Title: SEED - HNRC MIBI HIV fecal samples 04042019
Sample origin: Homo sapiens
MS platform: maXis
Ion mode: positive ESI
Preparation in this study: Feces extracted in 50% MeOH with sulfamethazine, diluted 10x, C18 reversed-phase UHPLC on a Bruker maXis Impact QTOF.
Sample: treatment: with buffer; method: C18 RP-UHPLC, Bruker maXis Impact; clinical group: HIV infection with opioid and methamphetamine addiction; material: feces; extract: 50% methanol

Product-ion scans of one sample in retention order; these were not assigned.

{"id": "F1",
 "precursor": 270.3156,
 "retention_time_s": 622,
 "masses": [270.316, 186.223],
 "heights": [100, 57]}

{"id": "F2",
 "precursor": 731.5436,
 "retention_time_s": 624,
 "masses": [731.544, 729.567, 729.411, 728.552, 699.490, 675.490, 612.472, 420.253, 419.259, 226.956, 80.947],
 "heights": [100, 1, 1, 1, 2, 1, 1, 1, 3, 1, 1]}

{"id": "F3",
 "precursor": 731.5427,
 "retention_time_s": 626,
 "masses": [731.544, 729.545, 729.425, 728.552, 701.511, 699.494, 673.485, 612.469, 419.257, 397.271, 309.281, 216.919],
 "heights": [100, 6, 5, 6, 10, 15, 8, 16, 15, 10, 5, 6]}

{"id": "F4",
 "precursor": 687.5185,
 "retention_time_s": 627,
 "masses": [687.518, 685.429, 216.924],
 "heights": [100, 2, 1]}

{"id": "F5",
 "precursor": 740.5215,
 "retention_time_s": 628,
 "masses": [740.521, 738.549, 737.550, 703.515, 702.510, 701.503, 700.500, 699.495, 680.534, 679.523, 677.525, 462.287, 461.281, 460.285, 420.260, 419.255, 397.273, 365.194, 208.891],
 "heights": [100, 2, 5, 3, 4, 12, 5, 15, 3, 3, 1, 1, 8, 17, 6, 10, 3, 2, 1]}

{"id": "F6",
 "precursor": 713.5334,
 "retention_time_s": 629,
 "masses": [713.533, 675.489, 674.481, 673.483],
 "heights": [100, 1, 2, 1]}

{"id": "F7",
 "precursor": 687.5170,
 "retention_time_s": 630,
 "masses": [687.520, 685.432, 684.533, 358.280, 357.283, 309.278, 233.189],
 "heights": [100, 17, 4, 14, 13, 8, 4]}

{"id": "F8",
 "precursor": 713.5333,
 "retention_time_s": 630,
 "masses": [713.533, 675.498],
 "heights": [100, 1]}

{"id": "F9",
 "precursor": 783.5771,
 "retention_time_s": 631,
 "masses": [783.574, 781.581, 781.187, 727.524, 726.519, 419.255],
 "heights": [100, 3, 6, 5, 3, 16]}

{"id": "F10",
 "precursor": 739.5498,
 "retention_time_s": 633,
 "masses": [739.550, 737.488, 736.496, 721.565, 720.552, 702.510, 701.507, 700.496, 699.494, 678.525, 675.506, 460.280, 436.283, 419.257, 397.268, 216.925],
 "heights": [100, 2, 2, 1, 2, 4, 7, 7, 3, 2, 1, 2, 3, 4, 1, 1]}

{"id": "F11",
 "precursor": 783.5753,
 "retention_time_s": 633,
 "masses": [783.574, 781.190, 728.534, 727.533, 420.257, 419.255],
 "heights": [100, 11, 5, 21, 12, 25]}

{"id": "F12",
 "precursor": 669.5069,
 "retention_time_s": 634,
 "masses": [669.508, 557.381],
 "heights": [100, 1]}

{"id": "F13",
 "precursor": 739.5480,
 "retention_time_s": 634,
 "masses": [739.547, 702.512, 701.510, 700.489, 679.527, 460.289, 420.259, 419.254, 365.196, 357.285],
 "heights": [100, 7, 13, 5, 3, 6, 4, 3, 4, 2]}

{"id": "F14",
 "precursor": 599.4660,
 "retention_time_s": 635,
 "masses": [599.465, 597.344, 488.354, 487.335, 216.923, 196.863, 158.965, 80.951],
 "heights": [100, 2, 1, 2, 1, 1, 1, 2]}

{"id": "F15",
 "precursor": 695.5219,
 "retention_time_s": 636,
 "masses": [695.523, 419.251, 416.316, 414.299, 357.276, 356.271, 216.925, 208.891, 82.945],
 "heights": [100, 1, 3, 1, 1, 1, 1, 1, 1]}

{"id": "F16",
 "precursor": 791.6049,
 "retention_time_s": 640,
 "masses": [791.603, 754.545, 753.544, 731.556, 727.518, 713.441, 420.257, 419.255, 355.073],
 "heights": [100, 2, 5, 3, 2, 2, 3, 7, 1]}

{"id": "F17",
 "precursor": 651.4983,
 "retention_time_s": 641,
 "masses": [651.497, 649.428, 216.927],
 "heights": [100, 4, 6]}

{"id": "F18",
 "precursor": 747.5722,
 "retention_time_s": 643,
 "masses": [747.576, 494.320, 493.314, 226.954],
 "heights": [100, 1, 2, 3]}

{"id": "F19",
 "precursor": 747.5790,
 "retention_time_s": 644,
 "masses": [747.576, 745.593, 701.511, 493.320],
 "heights": [100, 2, 5, 3]}

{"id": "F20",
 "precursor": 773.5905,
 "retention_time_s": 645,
 "masses": [773.592, 771.500, 770.499, 741.553, 736.455, 735.452, 703.514, 702.506, 701.511, 639.496, 216.921, 156.992],
 "heights": [100, 2, 5, 2, 3, 4, 5, 11, 3, 2, 4, 3]}

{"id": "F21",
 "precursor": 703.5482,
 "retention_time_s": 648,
 "masses": [703.549, 701.508, 449.289, 420.255, 419.256, 355.079, 327.233],
 "heights": [91, 100, 4, 7, 36, 3, 4]}

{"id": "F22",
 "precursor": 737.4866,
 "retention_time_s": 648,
 "masses": [737.477, 735.469, 734.454, 703.517, 702.515, 701.509, 680.529, 679.531, 677.498, 676.499, 675.494, 669.403, 653.514, 458.286, 421.258, 420.259, 419.256, 327.226, 80.948],
 "heights": [4, 5, 2, 12, 43, 100, 10, 15, 6, 25, 32, 4, 4, 2, 2, 4, 19, 2, 15]}

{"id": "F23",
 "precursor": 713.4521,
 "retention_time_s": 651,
 "masses": [713.445, 676.494, 675.494, 359.029, 82.945],
 "heights": [100, 2, 5, 2, 3]}

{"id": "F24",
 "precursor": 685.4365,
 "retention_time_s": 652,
 "masses": [685.535, 685.436],
 "heights": [2, 100]}

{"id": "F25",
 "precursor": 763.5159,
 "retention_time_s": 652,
 "masses": [761.585, 761.470, 760.579, 760.438, 759.570, 727.520, 703.513, 702.515, 701.509, 701.448, 685.428, 680.531, 679.529, 420.256, 419.253, 349.213, 158.966, 102.072, 101.071, 99.092, 80.948],
 "heights": [10, 3, 41, 3, 9, 3, 6, 27, 35, 3, 3, 3, 3, 3, 5, 3, 4, 10, 100, 3, 3]}

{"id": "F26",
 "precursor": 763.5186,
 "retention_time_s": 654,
 "masses": [761.595, 761.476, 760.587, 760.482, 727.527, 707.497, 703.527, 702.509, 701.521, 420.264, 419.252, 350.220, 226.952, 216.925, 101.071],
 "heights": [16, 7, 11, 6, 7, 5, 6, 26, 15, 4, 16, 4, 5, 7, 100]}

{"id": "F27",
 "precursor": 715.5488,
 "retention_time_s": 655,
 "masses": [715.548, 713.447, 216.924],
 "heights": [100, 60, 1]}

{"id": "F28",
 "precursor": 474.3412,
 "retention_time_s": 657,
 "masses": [474.340, 471.338, 210.055, 209.050, 208.044, 90.976],
 "heights": [100, 3, 3, 6, 10, 3]}

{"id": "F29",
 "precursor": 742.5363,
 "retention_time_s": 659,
 "masses": [742.536, 703.529, 462.283, 461.285, 460.281, 419.251, 327.231],
 "heights": [100, 1, 1, 6, 18, 1, 1]}

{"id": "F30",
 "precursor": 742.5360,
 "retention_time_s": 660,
 "masses": [742.536, 740.497, 701.511, 615.494, 462.279, 461.287, 460.283],
 "heights": [100, 1, 1, 2, 2, 6, 19]}

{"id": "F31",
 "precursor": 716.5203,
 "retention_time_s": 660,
 "masses": [716.519, 714.452, 713.444, 659.496, 462.287, 461.283, 460.282, 377.248, 357.280],
 "heights": [100, 26, 52, 1, 1, 6, 24, 1, 1]}

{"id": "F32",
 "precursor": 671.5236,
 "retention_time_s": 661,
 "masses": [671.524, 669.418, 417.317, 416.316, 342.288, 341.283, 327.232, 323.275, 203.181, 189.163, 135.117],
 "heights": [43, 100, 8, 20, 4, 12, 2, 9, 2, 2, 3]}

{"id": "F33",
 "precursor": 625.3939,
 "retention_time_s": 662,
 "masses": [625.391, 623.033, 622.031, 558.016, 555.434, 541.019, 540.009, 477.990, 476.002, 455.992, 415.973, 393.970, 287.196],
 "heights": [75, 25, 100, 5, 3, 2, 12, 6, 2, 3, 2, 3, 4]}

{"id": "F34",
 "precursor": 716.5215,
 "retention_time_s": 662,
 "masses": [716.520, 714.451, 713.447, 713.353, 660.504, 659.501, 461.289, 460.281, 377.250, 327.227],
 "heights": [68, 55, 100, 2, 2, 6, 4, 14, 2, 2]}

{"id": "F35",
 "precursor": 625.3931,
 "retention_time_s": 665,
 "masses": [625.394, 623.035, 622.030, 558.019, 555.442, 540.007, 477.988, 475.992, 455.989, 413.976, 287.197],
 "heights": [80, 25, 100, 4, 2, 12, 5, 4, 2, 2, 4]}

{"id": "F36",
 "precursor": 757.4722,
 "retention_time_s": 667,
 "masses": [757.473, 755.562, 641.511, 615.506, 419.252, 226.952, 216.922, 90.979],
 "heights": [100, 9, 4, 4, 18, 9, 4, 5]}

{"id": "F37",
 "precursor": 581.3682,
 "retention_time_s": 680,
 "masses": [581.368, 328.230, 327.228, 302.213, 301.215, 299.303, 282.281, 186.083, 142.059],
 "heights": [100, 4, 19, 1, 9, 1, 1, 1, 1]}

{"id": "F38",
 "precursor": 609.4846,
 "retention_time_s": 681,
 "masses": [609.483, 328.232, 327.228],
 "heights": [39, 20, 100]}

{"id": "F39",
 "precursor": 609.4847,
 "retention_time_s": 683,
 "masses": [609.484, 329.236, 328.231, 327.228],
 "heights": [39, 2, 26, 100]}

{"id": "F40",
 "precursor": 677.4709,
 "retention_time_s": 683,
 "masses": [677.463, 611.487, 610.488, 609.485, 329.231, 328.231, 327.228, 226.949],
 "heights": [3, 6, 45, 99, 3, 20, 100, 3]}

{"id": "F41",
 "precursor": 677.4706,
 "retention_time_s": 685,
 "masses": [611.480, 610.487, 609.484, 328.232, 327.227],
 "heights": [8, 48, 100, 18, 89]}

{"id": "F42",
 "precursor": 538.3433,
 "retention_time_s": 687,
 "masses": [538.343, 300.317, 299.308, 283.283, 282.281, 281.296],
 "heights": [63, 4, 19, 16, 100, 13]}

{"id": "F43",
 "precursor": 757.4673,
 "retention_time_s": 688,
 "masses": [757.472, 703.523, 587.508, 327.229],
 "heights": [100, 5, 5, 5]}

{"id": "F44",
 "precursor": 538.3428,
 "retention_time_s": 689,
 "masses": [538.343, 300.312, 299.304, 283.283, 282.280, 281.296, 199.096],
 "heights": [64, 5, 13, 20, 100, 17, 3]}

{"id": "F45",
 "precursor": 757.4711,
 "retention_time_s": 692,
 "masses": [757.474, 633.182],
 "heights": [100, 5]}

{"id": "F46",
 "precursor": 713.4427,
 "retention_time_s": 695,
 "masses": [713.444, 644.525, 643.528],
 "heights": [100, 3, 8]}

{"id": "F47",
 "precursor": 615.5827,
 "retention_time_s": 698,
 "masses": [615.581],
 "heights": [100]}

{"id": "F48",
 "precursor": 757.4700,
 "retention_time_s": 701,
 "masses": [757.470, 419.260],
 "heights": [100, 4]}

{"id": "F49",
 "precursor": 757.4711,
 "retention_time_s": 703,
 "masses": [757.625, 757.473],
 "heights": [4, 100]}

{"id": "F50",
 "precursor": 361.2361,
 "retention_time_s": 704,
 "masses": [361.235, 361.147],
 "heights": [100, 10]}

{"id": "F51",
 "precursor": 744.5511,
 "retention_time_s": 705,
 "masses": [744.549, 461.278, 460.280],
 "heights": [100, 9, 21]}

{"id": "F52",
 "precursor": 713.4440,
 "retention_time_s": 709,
 "masses": [713.443, 713.328],
 "heights": [100, 2]}

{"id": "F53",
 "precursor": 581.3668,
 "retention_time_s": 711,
 "masses": [581.367, 581.276],
 "heights": [100, 1]}

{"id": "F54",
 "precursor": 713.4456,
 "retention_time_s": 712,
 "masses": [713.445, 711.142],
 "heights": [100, 2]}
